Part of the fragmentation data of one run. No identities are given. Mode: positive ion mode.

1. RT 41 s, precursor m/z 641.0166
> picco 203.974 int. 323
> picco 207.952 int. 250
> picco 212.987 int. 235
> picco 232.923 int. 309
> picco 248.973 int. 353
> picco 290.861 int. 323
> picco 290.916 int. 309
> picco 300.943 int. 294
> picco 316.990 int. 309
> picco 365.941 int. 514
> picco 380.914 int. 397
> picco 400.903 int. 294
> picco 403.042 int. 367
> picco 425.793 int. 353
> picco 465.785 int. 353
> picco 490.912 int. 235
> picco 498.822 int. 338
> picco 499.990 int. 250
> picco 540.256 int. 441
> picco 540.962 int. 691
> picco 582.014 int. 294
> picco 602.036 int. 676
> picco 603.020 int. 999
> picco 604.028 int. 250
> picco 622.040 int. 470
> picco 641.013 int. 588

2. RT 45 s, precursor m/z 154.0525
> picco 103.995 int. 284
> picco 134.941 int. 200
> picco 140.002 int. 389
> picco 148.032 int. 284
> picco 149.984 int. 242
> picco 154.052 int. 999

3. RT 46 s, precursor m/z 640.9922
> picco 181.959 int. 390
> picco 184.970 int. 560
> picco 280.119 int. 487
> picco 332.945 int. 585
> picco 342.926 int. 707
> picco 359.008 int. 512
> picco 372.922 int. 609
> picco 446.215 int. 463
> picco 481.990 int. 926
> picco 514.204 int. 609
> picco 514.826 int. 390
> picco 544.829 int. 731
> picco 561.996 int. 390
> picco 577.768 int. 901
> picco 602.027 int. 853
> picco 603.028 int. 439
> picco 617.960 int. 585
> picco 621.999 int. 414
> picco 640.993 int. 999

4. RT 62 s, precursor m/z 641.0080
> picco 147.111 int. 170
> picco 163.007 int. 211
> picco 216.986 int. 177
> picco 279.966 int. 197
> picco 336.049 int. 129
> picco 394.840 int. 258
> picco 534.019 int. 156
> picco 540.016 int. 231
> picco 540.956 int. 109
> picco 545.113 int. 122
> picco 559.931 int. 116
> picco 582.015 int. 197
> picco 594.829 int. 109
> picco 601.974 int. 109
> picco 602.020 int. 129
> picco 603.046 int. 116
> picco 637.983 int. 129
> picco 640.999 int. 999

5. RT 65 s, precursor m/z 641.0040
> picco 127.034 int. 391
> picco 206.974 int. 304
> picco 208.928 int. 405
> picco 245.966 int. 319
> picco 285.946 int. 420
> picco 314.053 int. 449
> picco 388.755 int. 333
> picco 393.982 int. 420
> picco 444.801 int. 319
> picco 455.983 int. 348
> picco 496.001 int. 290
> picco 515.048 int. 261
> picco 519.739 int. 405
> picco 520.014 int. 405
> picco 521.014 int. 405
> picco 528.004 int. 232
> picco 543.848 int. 261
> picco 558.853 int. 376
> picco 590.689 int. 232
> picco 599.103 int. 348
> picco 602.051 int. 724
> picco 604.049 int. 304
> picco 621.125 int. 420
> picco 638.690 int. 275
> picco 641.001 int. 999

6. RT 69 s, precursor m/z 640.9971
> picco 271.943 int. 868
> picco 302.996 int. 526
> picco 314.946 int. 578
> picco 320.853 int. 447
> picco 327.954 int. 552
> picco 362.003 int. 500
> picco 393.973 int. 999
> picco 468.847 int. 815
> picco 469.943 int. 631
> picco 479.085 int. 526
> picco 504.967 int. 631
> picco 602.037 int. 552
> picco 602.797 int. 500
> picco 603.041 int. 946
> picco 631.007 int. 552

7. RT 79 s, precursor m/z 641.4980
> picco 259.245 int. 595
> picco 330.962 int. 999
> picco 333.943 int. 381
> picco 357.229 int. 500
> picco 359.944 int. 595
> picco 391.973 int. 476
> picco 400.952 int. 832
> picco 414.845 int. 737
> picco 432.792 int. 404
> picco 439.810 int. 737
> picco 448.690 int. 381
> picco 498.932 int. 547
> picco 499.699 int. 737
> picco 535.156 int. 832
> picco 562.021 int. 666
> picco 582.021 int. 500
> picco 594.798 int. 666
> picco 602.018 int. 809
> picco 632.835 int. 428

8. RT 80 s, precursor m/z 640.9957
> picco 248.917 int. 252
> picco 332.931 int. 296
> picco 351.959 int. 252
> picco 372.793 int. 307
> picco 436.041 int. 252
> picco 521.145 int. 384
> picco 521.988 int. 220
> picco 528.489 int. 252
> picco 554.829 int. 176
> picco 558.345 int. 285
> picco 558.877 int. 230
> picco 580.913 int. 209
> picco 584.184 int. 209
> picco 601.064 int. 285
> picco 602.026 int. 999
> picco 602.682 int. 351
> picco 603.018 int. 198
> picco 606.390 int. 220
> picco 617.970 int. 230
> picco 639.269 int. 230

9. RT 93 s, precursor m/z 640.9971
> picco 204.973 int. 392
> picco 227.989 int. 353
> picco 360.816 int. 392
> picco 380.826 int. 392
> picco 393.970 int. 431
> picco 415.369 int. 392
> picco 415.819 int. 627
> picco 431.001 int. 353
> picco 528.656 int. 372
> picco 562.016 int. 431
> picco 562.331 int. 450
> picco 582.012 int. 411
> picco 602.032 int. 333
> picco 640.992 int. 999

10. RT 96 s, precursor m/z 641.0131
> picco 218.908 int. 608
> picco 221.021 int. 564
> picco 229.923 int. 456
> picco 232.983 int. 369
> picco 290.931 int. 347
> picco 358.987 int. 608
> picco 382.908 int. 369
> picco 387.794 int. 738
> picco 413.269 int. 413
> picco 546.957 int. 369
> picco 547.014 int. 825
> picco 561.947 int. 347
> picco 562.002 int. 391
> picco 568.751 int. 478
> picco 577.954 int. 456
> picco 602.030 int. 977
> picco 617.996 int. 564
> picco 641.005 int. 999

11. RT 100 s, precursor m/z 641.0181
> picco 229.914 int. 253
> picco 241.845 int. 195
> picco 288.928 int. 241
> picco 290.824 int. 448
> picco 300.976 int. 551
> picco 344.871 int. 230
> picco 391.737 int. 184
> picco 401.805 int. 230
> picco 427.375 int. 390
> picco 477.993 int. 299
> picco 539.132 int. 241
> picco 543.078 int. 241
> picco 546.887 int. 287
> picco 558.324 int. 344
> picco 564.398 int. 230
> picco 575.761 int. 195
> picco 576.818 int. 207
> picco 598.781 int. 241
> picco 599.137 int. 253
> picco 601.942 int. 264
> picco 602.032 int. 218
> picco 602.257 int. 459
> picco 621.999 int. 390
> picco 637.968 int. 218
> picco 638.134 int. 287
> picco 641.009 int. 999

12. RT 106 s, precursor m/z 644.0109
> picco 254.920 int. 36
> picco 274.936 int. 37
> picco 336.921 int. 36
> picco 337.139 int. 43
> picco 337.995 int. 56
> picco 343.193 int. 71
> picco 352.946 int. 30
> picco 360.343 int. 60
> picco 373.868 int. 43
> picco 378.945 int. 54
> picco 393.861 int. 30
> picco 393.972 int. 34
> picco 423.876 int. 47
> picco 424.109 int. 43
> picco 425.894 int. 47
> picco 455.991 int. 49
> picco 466.854 int. 39
> picco 506.738 int. 37
> picco 518.013 int. 32
> picco 534.280 int. 43
> picco 564.923 int. 34
> picco 581.944 int. 43
> picco 586.112 int. 36
> picco 601.988 int. 47
> picco 602.018 int. 84
> picco 603.020 int. 66
> picco 612.386 int. 43
> picco 618.907 int. 36
> picco 639.976 int. 37
> picco 641.005 int. 184
> picco 641.500 int. 45
> picco 641.993 int. 54
> picco 644.011 int. 999

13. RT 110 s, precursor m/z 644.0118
> picco 186.921 int. 58
> picco 224.917 int. 50
> picco 232.920 int. 88
> picco 285.956 int. 40
> picco 302.809 int. 45
> picco 305.967 int. 48
> picco 310.875 int. 63
> picco 311.949 int. 53
> picco 338.956 int. 80
> picco 397.122 int. 98
> picco 445.800 int. 50
> picco 502.024 int. 68
> picco 518.018 int. 60
> picco 522.005 int. 45
> picco 537.478 int. 60
> picco 547.858 int. 40
> picco 549.901 int. 68
> picco 563.009 int. 43
> picco 601.692 int. 40
> picco 602.019 int. 140
> picco 633.637 int. 48
> picco 640.977 int. 128
> picco 641.503 int. 63
> picco 644.010 int. 999

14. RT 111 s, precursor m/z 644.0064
> picco 207.949 int. 66
> picco 212.917 int. 140
> picco 232.920 int. 69
> picco 264.905 int. 69
> picco 270.944 int. 48
> picco 281.010 int. 53
> picco 289.951 int. 45
> picco 290.921 int. 50
> picco 308.867 int. 45
> picco 315.190 int. 55
> picco 350.327 int. 92
> picco 352.021 int. 55
> picco 382.023 int. 61
> picco 398.911 int. 42
> picco 451.857 int. 50
> picco 453.922 int. 45
> picco 456.003 int. 85
> picco 456.871 int. 45
> picco 491.828 int. 53
> picco 516.073 int. 71
> picco 536.245 int. 79
> picco 542.015 int. 63
> picco 574.632 int. 92
> picco 577.967 int. 63
> picco 602.027 int. 116
> picco 603.027 int. 48
> picco 617.953 int. 42
> picco 619.045 int. 53
> picco 623.019 int. 45
> picco 624.470 int. 55
> picco 641.005 int. 174
> picco 641.511 int. 106
> picco 644.013 int. 999

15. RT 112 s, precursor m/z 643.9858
> picco 147.011 int. 176
> picco 197.134 int. 198
> picco 221.994 int. 274
> picco 268.910 int. 263
> picco 271.063 int. 241
> picco 295.011 int. 219
> picco 312.929 int. 209
> picco 324.311 int. 263
> picco 342.025 int. 373
> picco 349.004 int. 263
> picco 361.797 int. 209
> picco 362.192 int. 340
> picco 431.169 int. 263
> picco 460.202 int. 340
> picco 463.730 int. 274
> picco 498.918 int. 198
> picco 541.091 int. 384
> picco 561.936 int. 219
> picco 570.573 int. 241
> picco 578.976 int. 187
> picco 602.021 int. 999
> picco 623.035 int. 285
> picco 641.007 int. 933
> picco 641.488 int. 219
> picco 641.993 int. 307

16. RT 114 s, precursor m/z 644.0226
> picco 195.024 int. 500
> picco 246.982 int. 380
> picco 318.993 int. 420
> picco 354.113 int. 380
> picco 357.053 int. 320
> picco 393.974 int. 399
> picco 419.691 int. 579
> picco 423.988 int. 640
> picco 424.946 int. 380
> picco 463.377 int. 600
> picco 466.407 int. 479
> picco 484.128 int. 520
> picco 494.078 int. 500
> picco 500.008 int. 479
> picco 505.033 int. 559
> picco 515.916 int. 420
> picco 519.774 int. 500
> picco 519.864 int. 699
> picco 532.710 int. 440
> picco 538.015 int. 399
> picco 539.993 int. 539
> picco 546.038 int. 539
> picco 547.481 int. 539
> picco 558.884 int. 399
> picco 562.016 int. 399
> picco 584.820 int. 460
> picco 586.049 int. 479
> picco 597.906 int. 539
> picco 598.019 int. 340
> picco 601.059 int. 320
> picco 602.012 int. 600
> picco 616.001 int. 460
> picco 640.951 int. 659
> picco 641.077 int. 440
> picco 641.503 int. 999

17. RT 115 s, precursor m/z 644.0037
> picco 212.918 int. 35
> picco 246.911 int. 42
> picco 247.888 int. 32
> picco 248.920 int. 39
> picco 250.977 int. 31
> picco 274.923 int. 33
> picco 288.938 int. 35
> picco 296.997 int. 35
> picco 308.990 int. 49
> picco 309.953 int. 36
> picco 309.982 int. 42
> picco 331.964 int. 31
> picco 356.945 int. 29
> picco 358.989 int. 28
> picco 403.054 int. 28
> picco 451.300 int. 61
> picco 478.064 int. 53
> picco 512.534 int. 49
> picco 515.353 int. 33
> picco 519.000 int. 31
> picco 521.937 int. 36
> picco 537.996 int. 38
> picco 543.005 int. 38
> picco 565.075 int. 31
> picco 569.994 int. 33
> picco 582.007 int. 46
> picco 591.977 int. 42
> picco 594.762 int. 39
> picco 602.035 int. 73
> picco 603.028 int. 38
> picco 617.955 int. 35
> picco 617.985 int. 40
> picco 641.002 int. 180
> picco 641.502 int. 92
> picco 642.014 int. 33
> picco 644.011 int. 999

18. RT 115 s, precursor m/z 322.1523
> picco 144.058 int. 137
> picco 159.033 int. 127
> picco 171.140 int. 137
> picco 220.871 int. 93
> picco 233.048 int. 83
> picco 233.986 int. 132
> picco 246.933 int. 146
> picco 267.146 int. 127
> picco 271.114 int. 137
> picco 280.176 int. 112
> picco 290.886 int. 224
> picco 303.140 int. 999
> picco 304.144 int. 327
> picco 317.211 int. 93
> picco 320.049 int. 127
> picco 320.223 int. 146
> picco 322.148 int. 444

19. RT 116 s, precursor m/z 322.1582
> picco 147.119 int. 63
> picco 174.110 int. 111
> picco 179.105 int. 108
> picco 184.798 int. 105
> picco 194.948 int. 102
> picco 208.899 int. 51
> picco 240.963 int. 108
> picco 298.887 int. 70
> picco 303.143 int. 999
> picco 304.077 int. 60
> picco 304.143 int. 400
> picco 317.997 int. 89
> picco 322.161 int. 387

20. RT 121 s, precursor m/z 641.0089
> picco 120.978 int. 298
> picco 244.932 int. 432
> picco 277.037 int. 462
> picco 281.942 int. 298
> picco 293.962 int. 283
> picco 311.948 int. 328
> picco 312.810 int. 432
> picco 320.830 int. 403
> picco 339.220 int. 328
> picco 341.837 int. 253
> picco 352.963 int. 283
> picco 380.928 int. 432
> picco 388.435 int. 418
> picco 422.026 int. 253
> picco 433.014 int. 253
> picco 435.200 int. 403
> picco 483.846 int. 388
> picco 484.965 int. 343
> picco 513.539 int. 537
> picco 516.198 int. 283
> picco 518.011 int. 403
> picco 521.992 int. 328
> picco 527.074 int. 462
> picco 537.110 int. 283
> picco 601.984 int. 239
> picco 602.029 int. 999
> picco 641.005 int. 477

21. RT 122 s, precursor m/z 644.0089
> picco 210.021 int. 49
> picco 263.975 int. 41
> picco 300.755 int. 41
> picco 312.983 int. 41
> picco 334.939 int. 53
> picco 341.748 int. 58
> picco 344.854 int. 66
> picco 371.968 int. 61
> picco 378.867 int. 68
> picco 393.975 int. 39
> picco 416.727 int. 49
> picco 435.808 int. 49
> picco 448.944 int. 53
> picco 455.986 int. 85
> picco 466.900 int. 112
> picco 471.934 int. 39
> picco 476.947 int. 49
> picco 505.559 int. 68
> picco 511.322 int. 66
> picco 539.993 int. 41
> picco 542.117 int. 70
> picco 549.216 int. 46
> picco 551.701 int. 46
> picco 553.119 int. 73
> picco 557.946 int. 63
> picco 562.016 int. 51
> picco 563.370 int. 73
> picco 587.831 int. 49
> picco 592.723 int. 41
> picco 602.028 int. 163
> picco 628.854 int. 44
> picco 641.004 int. 170
> picco 641.499 int. 56
> picco 641.969 int. 95
> picco 644.018 int. 999

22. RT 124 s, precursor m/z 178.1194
> picco 91.052 int. 180
> picco 109.020 int. 53
> picco 119.047 int. 255
> picco 137.964 int. 44
> picco 150.014 int. 66
> picco 153.985 int. 80
> picco 156.987 int. 97
> picco 167.026 int. 51
> picco 178.122 int. 999

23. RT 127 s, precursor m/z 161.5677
> picco 95.049 int. 285
> picco 97.871 int. 395
> picco 100.027 int. 285
> picco 100.990 int. 439
> picco 116.032 int. 274
> picco 116.047 int. 263
> picco 135.043 int. 384
> picco 139.054 int. 999
> picco 139.152 int. 538
> picco 139.985 int. 209
> picco 148.057 int. 307
> picco 148.979 int. 220

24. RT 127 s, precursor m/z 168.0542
> picco 84.943 int. 82
> picco 84.960 int. 290
> picco 97.975 int. 116
> picco 102.969 int. 266
> picco 116.968 int. 82
> picco 125.986 int. 293
> picco 131.001 int. 75
> picco 138.987 int. 55
> picco 140.953 int. 58
> picco 143.994 int. 147
> picco 145.018 int. 140
> picco 148.055 int. 82
> picco 149.012 int. 85
> picco 151.076 int. 95
> picco 151.096 int. 102
> picco 168.052 int. 999

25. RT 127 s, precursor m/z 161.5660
> picco 113.034 int. 439
> picco 117.037 int. 390
> picco 119.003 int. 231
> picco 120.996 int. 195
> picco 126.044 int. 658
> picco 135.040 int. 268
> picco 136.169 int. 439
> picco 139.053 int. 999
> picco 140.055 int. 378
> picco 145.017 int. 585

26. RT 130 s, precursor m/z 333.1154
> picco 75.044 int. 49
> picco 124.956 int. 77
> picco 143.118 int. 68
> picco 189.044 int. 77
> picco 190.962 int. 54
> picco 203.067 int. 103
> picco 213.067 int. 77
> picco 225.044 int. 51
> picco 227.199 int. 117
> picco 249.963 int. 80
> picco 250.918 int. 94
> picco 258.092 int. 74
> picco 259.011 int. 46
> picco 266.947 int. 86
> picco 276.880 int. 80
> picco 289.177 int. 88
> picco 311.810 int. 68
> picco 329.256 int. 54
> picco 329.874 int. 51
> picco 333.112 int. 999

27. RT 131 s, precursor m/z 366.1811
> picco 210.112 int. 355
> picco 251.082 int. 188
> picco 251.992 int. 159
> picco 297.202 int. 225
> picco 297.882 int. 188
> picco 299.021 int. 340
> picco 305.918 int. 152
> picco 321.115 int. 203
> picco 337.213 int. 196
> picco 339.213 int. 123
> picco 341.232 int. 174
> picco 347.171 int. 999
> picco 348.170 int. 174
> picco 349.094 int. 268
> picco 355.868 int. 130
> picco 359.045 int. 130
> picco 361.049 int. 181
> picco 366.180 int. 514

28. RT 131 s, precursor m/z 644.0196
> picco 111.054 int. 113
> picco 243.063 int. 61
> picco 255.976 int. 65
> picco 274.813 int. 81
> picco 288.929 int. 84
> picco 290.911 int. 84
> picco 297.154 int. 100
> picco 307.030 int. 65
> picco 309.041 int. 100
> picco 325.796 int. 68
> picco 370.824 int. 52
> picco 370.993 int. 87
> picco 373.961 int. 84
> picco 400.960 int. 120
> picco 404.395 int. 71
> picco 448.988 int. 74
> picco 507.502 int. 81
> picco 519.026 int. 74
> picco 540.128 int. 68
> picco 582.021 int. 74
> picco 587.796 int. 58
> picco 600.042 int. 84
> picco 602.019 int. 145
> picco 602.999 int. 61
> picco 609.353 int. 55
> picco 622.035 int. 52
> picco 638.082 int. 65
> picco 639.437 int. 116
> picco 641.001 int. 197
> picco 641.739 int. 97
> picco 644.016 int. 999

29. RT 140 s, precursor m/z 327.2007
> picco 89.059 int. 999
> picco 90.941 int. 53
> picco 107.069 int. 39
> picco 133.085 int. 699
> picco 134.084 int. 46
> picco 135.088 int. 46
> picco 158.119 int. 55
> picco 177.114 int. 268
> picco 179.119 int. 50
> picco 193.101 int. 43
> picco 202.892 int. 48
> picco 221.138 int. 105
> picco 229.060 int. 41
> picco 239.147 int. 105
> picco 241.152 int. 37
> picco 242.916 int. 48
> picco 246.981 int. 39
> picco 249.167 int. 112
> picco 275.998 int. 50
> picco 283.177 int. 59
> picco 289.027 int. 57
> picco 297.033 int. 53
> picco 303.347 int. 53
> picco 325.220 int. 59
> picco 327.204 int. 597

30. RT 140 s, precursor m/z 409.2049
> picco 143.069 int. 50
> picco 173.031 int. 50
> picco 192.065 int. 57
> picco 251.079 int. 95
> picco 264.949 int. 57
> picco 271.930 int. 70
> picco 297.992 int. 125
> picco 305.023 int. 67
> picco 307.040 int. 52
> picco 307.140 int. 45
> picco 321.120 int. 72
> picco 333.023 int. 60
> picco 349.193 int. 57
> picco 358.233 int. 45
> picco 360.743 int. 57
> picco 365.149 int. 147
> picco 365.198 int. 60
> picco 369.912 int. 65
> picco 389.877 int. 52
> picco 391.108 int. 47
> picco 391.192 int. 632
> picco 392.222 int. 75
> picco 407.194 int. 60
> picco 409.205 int. 999

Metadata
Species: Homo sapiens
Mass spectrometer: maXis
Study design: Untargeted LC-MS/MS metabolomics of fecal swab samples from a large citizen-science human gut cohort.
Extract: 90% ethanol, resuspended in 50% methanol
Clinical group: unhealthy (not otherwise specified)
Material: feces
Title: AmericanGut3K dataset
Keywords: Fecal
Repository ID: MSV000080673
